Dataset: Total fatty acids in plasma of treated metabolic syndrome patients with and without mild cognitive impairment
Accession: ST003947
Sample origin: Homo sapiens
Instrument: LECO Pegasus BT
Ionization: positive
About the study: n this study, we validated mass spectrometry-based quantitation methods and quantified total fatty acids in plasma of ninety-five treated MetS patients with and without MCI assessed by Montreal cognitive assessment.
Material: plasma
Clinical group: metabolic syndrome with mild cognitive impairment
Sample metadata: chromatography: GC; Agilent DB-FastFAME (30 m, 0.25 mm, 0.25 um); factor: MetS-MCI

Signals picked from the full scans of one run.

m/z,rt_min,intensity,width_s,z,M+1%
74.0,8.37,1.6e4,82,-,-
74.0,10.40,4.0e5,78,-,-
69.0,10.40,5.3e3,61,-,-
74.0,13.25,6.3e4,15,-,-
83.1,13.63,3.9e4,16,-,-
87.0,13.63,3.7e4,8,-,-
79.1,18.90,2.5e4,16,-,-
67.1,18.90,1.5e4,20,-,-
74.0,20.12,2.5e3,26,-,-
